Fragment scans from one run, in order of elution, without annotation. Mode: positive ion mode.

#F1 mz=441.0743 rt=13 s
M/Z       Relative
-------------------
80.9476   49
82.9446   11
96.9209   5
127.0401  11
135.0018  8
145.0474  6
177.0035  5
185.0401  8
195.0088  7
200.0426  7
203.0531  100
204.0531  9
225.0357  6
245.0530  6
261.0145  24
261.0583  22
263.0101  8
263.0573  7
277.0870  30
365.1061  30
439.1429  91

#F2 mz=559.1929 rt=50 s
M/Z       Relative
-------------------
146.0598  12
159.0923  3
163.0397  2
188.0708  100
189.0739  12
205.0975  32
206.1001  3
377.0875  2

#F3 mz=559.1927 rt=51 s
M/Z       Relative
-------------------
132.0802  3
144.0806  2
146.0591  8
159.0910  4
188.0703  100
189.0741  13
190.0755  2
205.0974  27
206.1001  4

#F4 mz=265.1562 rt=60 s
M/Z       Relative
-------------------
117.0349  5
119.0492  8
145.0274  13
147.0443  100
148.0465  20
177.0520  18
204.1021  49
205.1082  5

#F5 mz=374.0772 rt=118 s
M/Z       Relative
-------------------
117.0337  7
135.0455  19
145.0270  9
146.0312  5
163.0391  100
164.0415  14
213.0125  5
215.0546  4
231.0219  5
249.0306  4
255.0184  7
273.0289  19
359.0765  4

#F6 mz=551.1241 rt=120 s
M/Z       Relative
-------------------
135.0447  7
145.0226  5
163.0388  100
164.0419  14
195.0960  6
249.0272  5
273.0273  9
359.0737  5
365.0464  4
374.0792  6
377.0796  4
411.0589  17
412.0656  7
429.0735  10

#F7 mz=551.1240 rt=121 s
M/Z       Relative
-------------------
135.0455  7
145.0292  7
163.0394  100
164.0459  12
195.0869  12
231.0182  7
273.0309  12
387.0601  4
393.0585  8
405.0714  4
411.0570  13
429.0694  9
430.0750  5

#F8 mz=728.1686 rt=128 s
M/Z       Relative
-------------------
163.0386  35
164.0416  4
215.0504  4
355.1021  8
374.0766  5
377.0855  100
378.0892  11
429.0736  2
585.1097  3

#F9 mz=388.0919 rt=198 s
M/Z       Relative
-------------------
117.0336  16
124.9900  9
142.9970  7
145.0276  75
146.0342  9
149.0588  9
170.9965  5
177.0543  100
178.0578  13
197.0379  4
199.0365  7
207.0203  3
207.0686  7
215.0555  5
231.0190  8
243.0542  5
249.0283  5
251.0234  9
267.0370  5
269.0384  7
287.0422  22
288.0460  4
305.0534  4
373.0877  6

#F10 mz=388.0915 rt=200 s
M/Z       Relative
-------------------
117.0345  10
124.9915  3
143.0025  6
145.0275  67
146.0312  7
147.0442  8
149.0605  13
170.9952  6
175.0374  17
177.0545  100
178.0602  12
179.0617  4
185.0131  5
187.0287  3
189.0063  8
197.0437  4
199.0371  6
203.0249  5
207.0641  26
213.0041  3
215.0533  11
231.0207  5
249.0262  6
251.0250  3
267.0341  4
269.0356  6
287.0452  26
373.0892  5

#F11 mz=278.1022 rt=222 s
M/Z       Relative
-------------------
85.0290   5
91.0527   6
103.0548  19
120.0803  100
158.0939  6
186.0894  6
214.0877  16

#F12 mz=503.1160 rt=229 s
M/Z       Relative
-------------------
107.0514  6
151.0400  37
207.0651  4
210.0489  4
243.0196  8
261.0274  20
295.0821  6
303.0482  4
311.0493  4
335.0735  10
503.1155  100

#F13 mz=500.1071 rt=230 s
M/Z       Relative
-------------------
151.0390  100
152.0437  9
153.0410  4
169.0502  10
177.0561  9
261.0229  6
295.0841  11

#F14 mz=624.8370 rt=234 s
M/Z       Relative
-------------------
393.9724  3
475.9942  2
477.9895  4
540.0052  10
558.0161  4
622.0284  100
623.0313  18

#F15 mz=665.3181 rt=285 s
M/Z       Relative
-------------------
329.0875  21
330.0856  4
540.0088  2
622.0285  44
623.0237  4
665.3160  100

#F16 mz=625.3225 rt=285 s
M/Z       Relative
-------------------
393.9715  2
455.9886  2
475.9908  2
477.9890  5
540.0045  12
541.0070  2
558.0167  5
622.0283  100
623.0310  27

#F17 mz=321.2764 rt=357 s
M/Z       Relative
-------------------
127.0706  4
209.1509  100
210.1536  11
321.2781  18

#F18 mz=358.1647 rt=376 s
M/Z       Relative
-------------------
93.0710   7
98.9741   8
127.0379  10
128.9872  7
131.0010  30
134.9943  7
138.0254  7
143.0032  7
147.0296  15
149.0125  49
156.0360  100
158.9955  10
165.0412  8
167.0224  29
170.9970  12
177.0074  19
189.0067  14
191.0247  20
195.0176  11
203.0232  11
217.0358  7
228.0580  17
237.0650  15
277.1404  20
293.0551  17
311.0619  18
317.1765  13
335.1928  21

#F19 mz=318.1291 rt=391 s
M/Z       Relative
-------------------
81.0689   6
95.0838   10
98.9762   7
102.9274  5
109.0969  6
136.9310  66
154.9421  98
158.9948  6
172.9526  100
174.9509  7
190.9624  79
192.9576  28
194.9594  5
208.9759  6
210.9678  42
214.9583  5
228.9788  72
237.0278  12
246.9897  23
255.0361  21
298.9848  11

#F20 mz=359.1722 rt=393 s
M/Z       Relative
-------------------
98.9751   9
116.9864  10
131.0013  30
143.0005  6
147.0314  16
149.0124  42
155.0286  6
156.0361  100
158.9958  15
161.0117  6
167.0225  30
170.9960  8
177.0072  17
182.0316  6
189.0069  13
191.0254  13
203.0231  8
209.0347  7
219.0181  8
228.0574  13
237.0286  7
237.0622  15
278.1460  18
293.0544  17
311.0647  29
337.2044  31
338.2062  6
359.1710  12

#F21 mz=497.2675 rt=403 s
M/Z       Relative
-------------------
97.0283   3
109.1030  3
120.9675  3
121.1036  3
135.1144  4
145.9972  3
154.9415  4
172.9523  4
184.0746  6
195.0037  10
210.9677  3
228.9796  5
246.9894  3
335.2588  5
337.2054  14
337.2755  32
338.2106  3
338.2772  6
377.2653  5
417.1740  4
439.2244  10
455.1887  11
457.2333  85
458.2387  12
473.1979  100
474.2010  26
475.2018  5
477.1953  3

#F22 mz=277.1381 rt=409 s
M/Z       Relative
-------------------
98.9750   15
104.1066  11
112.9920  10
116.9853  10
119.0036  9
120.0261  10
128.9870  9
131.0014  76
134.9967  12
136.9306  21
149.0122  100
153.0050  8
154.9415  33
156.0368  44
158.9929  7
167.0228  58
170.9981  8
172.9507  21
177.0052  19
179.0229  9
184.0721  16
190.9627  14
191.0203  14
195.0176  9
203.0217  8
227.0215  12
228.9788  13
246.9878  8

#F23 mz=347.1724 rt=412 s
M/Z       Relative
-------------------
98.9745   16
110.9742  10
131.0010  68
147.0309  22
149.0120  100
156.0364  89
158.9949  24
167.0230  48
177.0069  20
182.0345  13
191.0219  45
203.0230  23
209.0334  14
217.0354  10
219.0198  13
227.0250  11
228.0596  18
233.0357  19
237.0295  13
251.0461  14
266.1492  13
275.1512  32
293.0551  50
294.0578  10
311.0666  78
313.2018  15
331.2177  35
347.1727  12

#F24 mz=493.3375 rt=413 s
M/Z       Relative
-------------------
85.1020   3
95.0845   7
109.0983  4
123.1132  3
125.0010  7
125.1305  3
155.0102  3
184.0737  100
185.0783  4
239.2376  33
240.2430  5
257.2438  4
313.2737  39
314.2777  13
315.2811  2
331.2845  3

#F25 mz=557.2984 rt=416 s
M/Z       Relative
-------------------
71.0872   5
85.1016   5
95.0827   15
109.0992  8
137.1289  5
151.1486  5
191.0045  5
221.2266  6
239.2374  63
240.2409  12
257.2481  22
258.2602  5
275.2554  7
313.2745  100
314.2778  33
331.2880  9

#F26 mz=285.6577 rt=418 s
M/Z       Relative
-------------------
86.0975   11
104.1059  39
112.9909  16
115.0536  8
124.9968  14
131.0028  26
135.0459  10
136.9284  23
139.0298  11
143.0501  11
148.0350  6
149.0118  23
154.9426  28
162.9491  21
167.0493  7
172.9525  27
180.9569  16
184.0734  100
190.9624  18
198.9662  23
199.9739  8
201.0540  37
216.9785  33
217.9837  10
228.9767  12
240.1010  11
258.0469  12

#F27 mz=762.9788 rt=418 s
M/Z       Relative
-------------------
86.0939   3
104.1064  100
105.1089  10
184.0715  11
185.0782  3
240.1022  3
313.2777  12
359.1744  4
459.2516  52
460.2526  10
478.2676  3
478.3326  15
479.3271  4
482.7328  4
485.7783  9
486.2757  4
496.3414  10
497.3400  5
510.3581  7
515.3146  47
515.8168  28
516.3174  12
517.3167  3
518.3212  58
519.3253  12
534.2856  4
555.1843  3
762.9801  28

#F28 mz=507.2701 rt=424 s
M/Z       Relative
-------------------
115.0359  5
176.9935  52
195.0033  97
239.2362  6
269.0401  26
313.2744  87
314.2728  25
315.2759  10
337.2776  7
415.2174  15
433.2306  11
434.2368  5
507.2713  100

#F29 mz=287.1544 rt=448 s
M/Z       Relative
-------------------
115.0536  8
135.0463  10
143.0475  7
171.0448  6
180.0813  100
181.0865  21
195.0939  7
201.0529  26
287.1506  5

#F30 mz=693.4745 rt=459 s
M/Z       Relative
-------------------
133.0865  5
306.2799  20
307.2829  6
491.3682  4
513.3582  19
637.3533  6
693.4761  100

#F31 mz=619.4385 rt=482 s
M/Z       Relative
-------------------
125.9928  1
133.0843  1
261.1237  1
269.9335  1
287.9492  1
291.9408  1
329.9574  1
331.9550  4
351.9590  3
353.9558  2
391.9745  1
393.9721  6
411.9810  2
413.9799  4
415.9739  5
416.9624  1
455.9843  6
457.9862  2
475.9930  6
477.9905  11
478.9866  2
493.9993  1
525.3797  2
540.0059  32
541.0037  2
558.0123  11
559.0173  1
619.4391  100

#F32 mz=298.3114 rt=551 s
M/Z       Relative
-------------------
102.0900  3
256.2657  24
257.2700  5
298.3121  100

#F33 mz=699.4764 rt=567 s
M/Z       Relative
-------------------
573.4789  5
574.4864  7
575.5077  6
699.4782  100

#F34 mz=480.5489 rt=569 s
M/Z       Relative
-------------------
480.4713  4
480.5504  100

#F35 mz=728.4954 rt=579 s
M/Z       Relative
-------------------
505.3315  4
599.5007  5
601.5190  7
604.5364  3
679.4597  4
728.4971  100

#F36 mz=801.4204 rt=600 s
M/Z       Relative
-------------------
184.0722  7
195.0883  2
383.3160  4
405.3014  2
411.3463  4
433.3301  5
439.3772  2
467.4138  3
489.3896  3
633.5080  100
634.5074  40
635.5103  11
799.4792  3

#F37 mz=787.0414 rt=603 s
M/Z       Relative
-------------------
184.0730  100
185.0775  5
563.3782  2
784.5892  6
785.5286  3
787.0412  37

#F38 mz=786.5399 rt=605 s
M/Z       Relative
-------------------
124.9976  2
184.0732  100
185.0744  6
335.2542  2
784.5833  9
786.5375  45

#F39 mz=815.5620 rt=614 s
M/Z       Relative
-------------------
117.0927  2
157.1226  2
184.0725  11
337.0984  4
389.2479  2
445.2740  2
447.3007  2
505.3354  3
563.3796  4
564.3655  2
621.4100  3
629.5521  3
630.5453  2
633.5204  4
679.4662  2
680.4613  2
737.5070  3
813.5071  14
815.5580  100

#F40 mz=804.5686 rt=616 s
M/Z       Relative
-------------------
99.0795   5
117.0880  5
148.9989  3
157.1216  3
175.1336  6
184.0729  5
186.1208  3
190.9005  3
195.0876  4
233.1781  3
383.3137  7
389.2570  7
405.2943  4
411.3439  4
447.2906  5
467.4080  4
489.3991  4
503.3200  3
505.3322  6
563.3735  3
621.4135  4
633.5069  100
634.3969  3
634.5116  40
635.5157  17
679.4637  4
737.5029  5
745.6219  5

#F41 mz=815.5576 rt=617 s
M/Z       Relative
-------------------
117.0905  2
184.0727  10
215.1444  2
389.2477  4
447.2876  6
505.3370  2
563.3807  3
621.4171  6
629.5435  2
633.5125  3
680.4584  2
813.5060  5
815.5584  100

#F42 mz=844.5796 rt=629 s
M/Z       Relative
-------------------
117.0915  2
186.1258  4
190.9063  2
206.1370  3
331.2085  2
389.2520  3
447.2884  4
505.3372  4
563.3817  2
621.4217  4
679.4645  3
680.4635  2
844.5817  100

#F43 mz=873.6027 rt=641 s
M/Z       Relative
-------------------
186.1216  4
389.2570  4
447.2878  5
505.3369  5
563.3801  3
621.4157  5
679.4559  3
737.4979  3
738.4948  2
795.5380  2
853.5966  2
873.6033  100

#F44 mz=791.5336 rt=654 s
M/Z       Relative
-------------------
183.1745  3
184.0733  3
439.3815  6
467.4159  11
468.4156  6
495.4417  15
496.4438  3
511.2779  4
523.4749  17
524.4846  5
535.2832  6
536.2939  3
615.5013  4
791.5269  100

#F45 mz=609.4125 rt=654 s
M/Z       Relative
-------------------
389.2482  4
438.2892  4
582.3922  4
606.4322  3
609.4127  100

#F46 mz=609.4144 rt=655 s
M/Z       Relative
-------------------
280.2621  5
409.2610  7
409.7612  4
505.3358  5
609.4136  100

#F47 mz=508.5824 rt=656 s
M/Z       Relative
-------------------
506.5393  8
508.5806  100

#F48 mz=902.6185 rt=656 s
M/Z       Relative
-------------------
117.0883  4
389.2448  3
447.2897  3
448.3150  3
505.3351  5
621.4179  3
737.5072  3
902.6243  100

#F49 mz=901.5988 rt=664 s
M/Z       Relative
-------------------
115.0747  3
157.1239  3
475.2887  5
533.3287  5
591.3700  4
649.4173  3
707.4417  4
708.4591  3
745.6287  3
765.5014  4
823.5263  3
881.5735  4
899.6336  4
901.5978  100

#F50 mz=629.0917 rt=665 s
M/Z       Relative
-------------------
409.2549  3
447.2938  3
629.0939  100

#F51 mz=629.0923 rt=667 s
M/Z       Relative
-------------------
342.7196  3
352.2188  2
389.2458  3
409.2779  4
447.2884  3
505.3390  2
525.3455  3
563.3730  2
621.4195  3
629.0911  100

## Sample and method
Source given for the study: food metagenome
Instrument: maXis
Study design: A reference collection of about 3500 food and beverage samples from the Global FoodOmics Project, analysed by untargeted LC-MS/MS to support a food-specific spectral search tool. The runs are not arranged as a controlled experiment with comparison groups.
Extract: ethanol
Method: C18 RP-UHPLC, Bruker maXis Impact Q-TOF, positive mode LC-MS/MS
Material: food and beverage
Dataset: Global Foodomics dataset 3500
